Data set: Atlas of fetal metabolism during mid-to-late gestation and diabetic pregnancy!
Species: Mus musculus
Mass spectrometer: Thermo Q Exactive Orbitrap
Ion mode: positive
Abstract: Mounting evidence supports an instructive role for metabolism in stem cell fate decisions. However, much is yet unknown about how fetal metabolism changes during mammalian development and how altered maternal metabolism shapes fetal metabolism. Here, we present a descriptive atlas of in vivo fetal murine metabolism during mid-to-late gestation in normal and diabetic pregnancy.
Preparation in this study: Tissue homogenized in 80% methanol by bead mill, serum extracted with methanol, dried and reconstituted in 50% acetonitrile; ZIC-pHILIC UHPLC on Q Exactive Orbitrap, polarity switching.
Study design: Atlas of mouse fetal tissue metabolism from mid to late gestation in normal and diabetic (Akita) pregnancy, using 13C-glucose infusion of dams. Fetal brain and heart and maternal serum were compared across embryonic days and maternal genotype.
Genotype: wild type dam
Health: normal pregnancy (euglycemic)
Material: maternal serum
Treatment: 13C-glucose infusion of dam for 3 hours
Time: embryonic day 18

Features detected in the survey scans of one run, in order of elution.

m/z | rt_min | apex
435.0245 | 9.46 | 1.3e5
212.0862 | 9.46 | 1.0e5
212.0131 | 9.46 | 9.9e4
727.1006 | 9.46 | 7.2e4
315.1565 | 9.46 | 6.0e4
533.0015 | 9.46 | 4.2e4
186.1483 | 9.46 | 2.6e4
337.0479 | 9.51 | 1.4e5
212.0597 | 9.51 | 9.1e4
629.1251 | 9.51 | 7.4e4
191.1021 | 9.51 | 6.1e4
212.1740 | 9.51 | 5.4e4
213.0936 | 9.51 | 4.8e4
452.0159 | 9.51 | 2.9e4
427.0936 | 9.56 | 4.1e5
317.0835 | 9.56 | 1.8e5
104.0787 | 9.56 | 1.6e5
104.0951 | 9.56 | 1.2e5
315.0158 | 9.56 | 7.3e4
265.1107 | 9.62 | 1.4e5
105.1041 | 9.62 | 4.1e4
607.1526 | 9.67 | 3.5e5
88.0381 | 9.67 | 3.4e5
372.0692 | 9.67 | 1.6e5
114.0540 | 9.67 | 1.4e5
354.0390 | 9.72 | 3.4e5
629.1009 | 9.72 | 1.7e5
350.0141 | 9.72 | 1.5e5
447.9880 | 9.72 | 1.3e5
499.0565 | 9.72 | 9.8e4
429.9775 | 9.77 | 3.8e5
132.0613 | 9.77 | 3.4e5
102.0523 | 9.77 | 3.4e5
73.5244 | 9.77 | 2.5e5
102.0511 | 9.77 | 2.4e5
132.0574 | 9.77 | 1.2e5
70.0644 | 9.77 | 8.3e4
346.0085 | 9.82 | 1.9e5
915.2225 | 9.82 | 1.9e5
877.2766 | 9.82 | 1.3e5
293.4963 | 9.82 | 1.3e5
160.0524 | 9.82 | 9.8e4
201.9832 | 9.82 | 8.6e4
276.1551 | 9.88 | 3.8e5
293.0512 | 9.88 | 3.6e5
504.1831 | 9.93 | 3.2e5
104.1071 | 9.98 | 2.6e5
147.1123 | 9.98 | 1.3e5
214.0983 | 9.98 | 7.0e4
124.0868 | 9.98 | 5.6e4
273.1471 | 9.98 | 5.4e4
116.1070 | 9.98 | 4.3e4
100.0759 | 9.98 | 3.1e4
213.0935 | 9.98 | 2.8e4
204.1469 | 10.04 | 7.6e4
256.1645 | 10.04 | 6.4e4
616.1742 | 10.04 | 3.3e4
240.1416 | 10.04 | 3.2e4
78.7689 | 10.04 | 2.6e4
144.0651 | 10.04 | 2.1e4
337.0602 | 10.10 | 1.1e5
337.1228 | 10.10 | 6.4e4
309.1646 | 10.10 | 5.9e4
527.9549 | 10.10 | 5.2e4
122.0810 | 10.10 | 3.6e4
353.0249 | 10.10 | 3.3e4
330.1683 | 10.10 | 2.9e4
492.9862 | 10.10 | 2.8e4
413.0425 | 10.10 | 2.7e4
451.0013 | 10.10 | 1.8e4
212.1484 | 10.10 | 1.4e4
156.0764 | 10.15 | 1.3e5
142.9477 | 10.15 | 1.2e5
238.0370 | 10.15 | 7.2e4
147.0760 | 10.15 | 6.5e4
230.1394 | 10.15 | 3.3e4
240.9242 | 10.15 | 3.1e4
105.0740 | 10.15 | 2.0e4
223.0956 | 10.15 | 1.3e4
201.1591 | 10.15 | 1.1e4
234.0763 | 10.21 | 1.8e5
613.1568 | 10.21 | 7.0e4
100.0853 | 10.21 | 6.5e4
194.0655 | 10.21 | 6.0e4
177.0389 | 10.21 | 3.8e4
146.0807 | 10.21 | 1.8e4
193.0942 | 10.21 | 1.7e4
107.0703 | 10.21 | 1.3e4
165.1129 | 10.21 | 1.0e4
236.0726 | 10.21 | 1.0e4
101.0711 | 10.21 | 9.9e3
112.0869 | 10.26 | 9.5e4
311.1985 | 10.26 | 7.8e4
198.9428 | 10.26 | 7.0e4
164.9200 | 10.26 | 2.2e4
338.2425 | 10.26 | 2.0e4
394.1439 | 10.26 | 1.8e4
291.0479 | 10.26 | 1.5e4
142.9382 | 10.32 | 1.7e5
83.0859 | 10.32 | 5.9e4
100.0864 | 10.32 | 5.9e4
262.8872 | 10.32 | 5.6e4
429.0102 | 10.32 | 5.3e4
370.0964 | 10.32 | 4.0e4
212.0151 | 10.32 | 3.5e4
100.1089 | 10.32 | 3.3e4
100.1157 | 10.32 | 3.3e4
100.1150 | 10.32 | 2.9e4
293.1630 | 10.32 | 2.8e4
278.8609 | 10.32 | 2.0e4
164.0913 | 10.32 | 1.9e4
101.1093 | 10.32 | 1.8e4
527.9452 | 10.32 | 1.5e4
90.0916 | 10.32 | 1.3e4
413.0329 | 10.32 | 1.1e4
156.1015 | 10.32 | 9.0e3
128.1068 | 10.32 | 8.9e3
158.0960 | 10.32 | 7.4e3
176.9610 | 10.38 | 1.1e5
235.9498 | 10.38 | 5.7e4
100.1228 | 10.38 | 5.3e4
254.9720 | 10.38 | 2.7e4
120.9565 | 10.38 | 2.0e4
212.0518 | 10.38 | 1.1e4
332.1843 | 10.38 | 1.1e4
150.1120 | 10.38 | 1.0e4
160.1327 | 10.38 | 9.3e3
192.1670 | 10.38 | 9.0e3
363.0140 | 10.44 | 1.8e5
593.0011 | 10.44 | 1.7e5
230.9944 | 10.44 | 1.3e5
478.0079 | 10.44 | 1.2e5
707.9946 | 10.44 | 1.2e5
250.0166 | 10.44 | 8.6e4
293.0458 | 10.44 | 6.9e4
482.9631 | 10.44 | 6.1e4
942.9369 | 10.44 | 5.8e4
103.0867 | 10.44 | 5.3e4
712.9499 | 10.44 | 5.1e4
153.9567 | 10.44 | 4.0e4
135.0233 | 10.44 | 2.6e4
460.9915 | 10.44 | 1.7e4
369.9649 | 10.44 | 1.3e4
139.9786 | 10.44 | 1.3e4
191.0327 | 10.44 | 1.2e4
177.1116 | 10.44 | 1.1e4
217.9874 | 10.44 | 9.2e3
173.1361 | 10.44 | 8.7e3
173.0803 | 10.44 | 7.9e3
252.9762 | 10.49 | 3.1e5
137.9828 | 10.49 | 2.7e5
367.9695 | 10.49 | 9.1e4
597.9566 | 10.49 | 6.5e4
212.0841 | 10.49 | 4.0e4
268.9497 | 10.49 | 2.6e4
306.0255 | 10.49 | 2.1e4
469.0332 | 10.49 | 2.1e4
256.9270 | 10.49 | 1.8e4
602.9117 | 10.49 | 1.8e4
575.9825 | 10.49 | 1.7e4
717.9051 | 10.49 | 1.7e4
170.1170 | 10.49 | 1.4e4
146.9799 | 10.49 | 1.3e4
204.1225 | 10.49 | 1.3e4
282.2205 | 10.49 | 1.0e4
257.9315 | 10.55 | 1.1e5
192.0497 | 10.55 | 7.1e4
371.0187 | 10.55 | 6.5e4
193.9875 | 10.55 | 4.4e4
212.1306 | 10.55 | 3.3e4
240.9050 | 10.55 | 3.2e4
388.0450 | 10.55 | 2.3e4
179.0092 | 10.55 | 2.1e4
369.0231 | 10.55 | 8.2e3
115.0745 | 10.55 | 7.8e3
198.9429 | 10.60 | 5.5e4
158.9120 | 10.60 | 3.9e4
205.1290 | 10.60 | 3.7e4
183.9646 | 10.60 | 2.8e4
376.1222 | 10.60 | 2.6e4
354.0249 | 10.60 | 2.2e4
293.2351 | 10.60 | 1.9e4
215.1633 | 10.60 | 9.6e3
334.9640 | 10.66 | 7.6e4
254.9380 | 10.66 | 1.1e4
189.1479 | 10.66 | 7.7e3
509.1706 | 10.71 | 5.1e4
238.0914 | 10.71 | 2.0e4
332.0531 | 10.71 | 2.0e4
176.0916 | 10.71 | 1.5e4
244.1169 | 10.71 | 1.2e4
162.1119 | 10.71 | 8.4e3
136.0614 | 10.71 | 7.7e3
185.1168 | 10.71 | 6.6e3
193.0338 | 10.77 | 3.6e5
218.0255 | 10.77 | 3.3e5
408.0449 | 10.77 | 2.3e5
147.0283 | 10.77 | 1.9e5
236.9972 | 10.77 | 1.8e5
213.0703 | 10.77 | 1.7e5
409.0481 | 10.77 | 1.6e5
268.0652 | 10.77 | 1.5e5
175.0232 | 10.77 | 8.8e4
410.0513 | 10.77 | 8.3e4
308.0898 | 10.77 | 8.0e4
175.1436 | 10.77 | 7.7e4
172.1156 | 10.77 | 7.4e4
256.0418 | 10.77 | 7.2e4
431.0299 | 10.77 | 6.2e4
164.1277 | 10.77 | 6.0e4
139.0022 | 10.77 | 6.0e4
76.0398 | 10.77 | 5.1e4
129.0180 | 10.77 | 4.5e4
296.0964 | 10.77 | 4.2e4
148.0317 | 10.77 | 3.9e4
314.0527 | 10.77 | 3.8e4
180.0861 | 10.77 | 3.1e4
233.9993 | 10.77 | 2.8e4
228.1223 | 10.77 | 2.7e4
136.0423 | 10.77 | 2.5e4
351.1018 | 10.77 | 2.5e4
157.0127 | 10.77 | 2.4e4
393.9989 | 10.77 | 2.3e4
176.0265 | 10.77 | 2.2e4
426.1023 | 10.77 | 2.1e4
398.9545 | 10.77 | 2.0e4
224.0756 | 10.77 | 1.9e4
523.0698 | 10.77 | 1.9e4
392.0097 | 10.77 | 1.7e4
269.9757 | 10.77 | 1.5e4
334.9736 | 10.77 | 1.5e4
314.0330 | 10.77 | 1.5e4
142.0859 | 10.77 | 1.4e4
451.0044 | 10.77 | 1.3e4
446.0007 | 10.77 | 1.3e4
246.1328 | 10.77 | 1.3e4
148.0600 | 10.77 | 1.2e4
236.0724 | 10.77 | 1.2e4
448.0840 | 10.77 | 1.2e4
622.0049 | 10.77 | 1.2e4
186.1064 | 10.77 | 1.1e4
240.0072 | 10.77 | 8.9e3
171.0875 | 10.77 | 8.3e3
274.2728 | 10.77 | 7.0e3
201.1228 | 10.77 | 6.7e3
429.0233 | 10.82 | 1.8e5
215.0485 | 10.82 | 5.5e4
266.9654 | 10.82 | 4.0e4
215.0068 | 10.82 | 3.4e4
409.0182 | 10.82 | 3.2e4
432.0331 | 10.82 | 3.1e4
210.0922 | 10.82 | 3.0e4
444.9973 | 10.82 | 2.5e4
283.9919 | 10.82 | 1.9e4
143.1063 | 10.82 | 1.6e4
288.9474 | 10.82 | 1.3e4
643.0314 | 10.82 | 1.2e4
257.1681 | 10.82 | 8.2e3
166.0970 | 10.82 | 7.1e3
213.1201 | 10.88 | 4.8e4
252.9709 | 10.88 | 3.9e4
133.1125 | 10.88 | 3.6e4
161.1027 | 10.88 | 1.2e4
117.1022 | 10.88 | 6.8e3
347.1045 | 10.93 | 9.1e4
133.0809 | 10.93 | 7.1e4
133.0911 | 10.93 | 4.3e4
133.0900 | 10.93 | 1.8e4
561.1129 | 10.93 | 1.7e4
146.1170 | 10.93 | 6.7e3
344.1834 | 10.99 | 1.1e5
134.0941 | 10.99 | 5.9e4
136.1068 | 10.99 | 5.3e4
177.0864 | 10.99 | 5.3e4
70.0656 | 10.99 | 3.1e4
253.0548 | 10.99 | 2.5e4
467.0640 | 10.99 | 2.2e4
385.1444 | 10.99 | 2.0e4
369.0865 | 10.99 | 2.0e4
425.1859 | 10.99 | 1.4e4
357.2479 | 10.99 | 1.3e4
145.0968 | 10.99 | 9.7e3
253.0458 | 10.99 | 9.2e3
119.0803 | 10.99 | 8.6e3
117.0672 | 10.99 | 6.1e3
155.0786 | 11.04 | 4.2e5
265.1859 | 11.04 | 8.7e4
163.1072 | 11.04 | 8.5e4
133.1373 | 11.04 | 7.4e4
133.0794 | 11.04 | 7.4e4
177.0604 | 11.04 | 6.9e4
133.0575 | 11.04 | 5.1e4
133.0927 | 11.04 | 3.9e4
171.0525 | 11.04 | 2.8e4
275.0367 | 11.04 | 2.2e4
116.1036 | 11.04 | 1.7e4
673.2264 | 11.04 | 1.4e4
185.0889 | 11.04 | 1.4e4
116.0366 | 11.04 | 1.2e4
217.0527 | 11.04 | 1.1e4
373.0132 | 11.04 | 9.6e3
138.0521 | 11.04 | 9.3e3
116.0665 | 11.04 | 9.3e3
391.0682 | 11.04 | 6.8e3
331.0320 | 11.04 | 6.2e3
150.0262 | 11.04 | 4.7e3
108.0808 | 11.10 | 3.7e3
356.9552 | 11.16 | 7.4e3
218.1491 | 11.16 | 6.9e3
72.0813 | 11.16 | 3.9e3
258.9790 | 11.22 | 1.3e4
189.1340 | 11.34 | 1.8e5
161.0725 | 11.34 | 2.8e4
183.1099 | 11.40 | 2.2e5
205.0917 | 11.40 | 6.8e4
308.0897 | 11.40 | 5.8e4
130.0860 | 11.40 | 5.5e4
281.0861 | 11.40 | 4.9e4
372.2146 | 11.40 | 4.0e4
162.1251 | 11.40 | 3.6e4
144.1015 | 11.40 | 2.5e4
303.0678 | 11.40 | 2.0e4
375.1357 | 11.40 | 1.9e4
205.1176 | 11.40 | 1.3e4
199.0837 | 11.40 | 1.3e4
245.0839 | 11.40 | 1.2e4
410.0295 | 11.40 | 8.9e3
359.0629 | 11.40 | 8.6e3
330.0716 | 11.40 | 8.6e3
188.1388 | 11.40 | 8.5e3
397.1177 | 11.40 | 5.9e3
115.0754 | 11.40 | 5.5e3
167.1063 | 11.40 | 5.2e3
164.1356 | 11.40 | 4.5e3
189.1225 | 11.40 | 4.5e3
81.0174 | 11.40 | 4.3e3
164.9200 | 11.40 | 4.1e3
201.1116 | 11.40 | 4.0e3
215.1570 | 11.40 | 3.4e3
161.1818 | 11.45 | 3.4e4
161.1528 | 11.45 | 1.3e4
161.1169 | 11.45 | 7.6e3
196.0799 | 11.45 | 4.7e3
253.1790 | 11.45 | 4.4e3
186.1847 | 11.45 | 3.2e3
179.0480 | 11.45 | 3.2e3
240.9240 | 11.51 | 1.4e4
212.0808 | 11.51 | 5.7e3
212.1079 | 11.51 | 4.6e3
212.1162 | 11.51 | 4.3e3
219.9824 | 11.51 | 4.3e3
198.1483 | 11.51 | 4.2e3
191.1272 | 11.51 | 4.2e3
91.0539 | 11.51 | 4.1e3
331.0007 | 11.51 | 4.0e3
264.1583 | 11.51 | 3.0e3
250.0371 | 11.57 | 6.4e4
272.0189 | 11.57 | 2.0e4
262.9058 | 11.57 | 1.4e4
261.1199 | 11.57 | 1.4e4
212.1311 | 11.57 | 9.9e3
353.0251 | 11.57 | 8.1e3
202.0679 | 11.57 | 6.3e3
492.9861 | 11.57 | 5.7e3
78.9561 | 11.57 | 4.5e3
157.1695 | 11.57 | 4.3e3
154.0857 | 11.57 | 4.1e3
171.1200 | 11.57 | 4.0e3
140.9587 | 11.57 | 3.9e3
279.0922 | 11.57 | 3.8e3
212.0763 | 11.57 | 3.7e3
142.9477 | 11.63 | 1.3e5
220.9245 | 11.63 | 3.8e4
193.0942 | 11.63 | 3.1e4
198.9428 | 11.63 | 1.9e4
203.1498 | 11.63 | 1.3e4
354.0346 | 11.63 | 1.1e4
319.1597 | 11.63 | 1.1e4
300.8905 | 11.63 | 1.1e4
375.9367 | 11.63 | 8.2e3
186.9114 | 11.63 | 7.8e3
198.0003 | 11.63 | 7.3e3
183.9740 | 11.63 | 6.5e3
160.1076 | 11.63 | 6.4e3
273.9591 | 11.63 | 6.4e3
324.8977 | 11.63 | 6.2e3
274.9930 | 11.63 | 6.0e3
276.9195 | 11.63 | 5.6e3
340.8826 | 11.63 | 4.6e3
172.1093 | 11.63 | 4.5e3
202.1066 | 11.63 | 4.3e3
187.0960 | 11.63 | 3.9e3
200.1275 | 11.63 | 3.9e3
404.8637 | 11.63 | 3.5e3
337.0480 | 11.63 | 3.4e3
164.9296 | 11.69 | 5.1e4
128.9533 | 11.69 | 4.7e4
144.9270 | 11.69 | 2.6e4
256.0580 | 11.69 | 1.8e4
168.9455 | 11.69 | 1.7e4
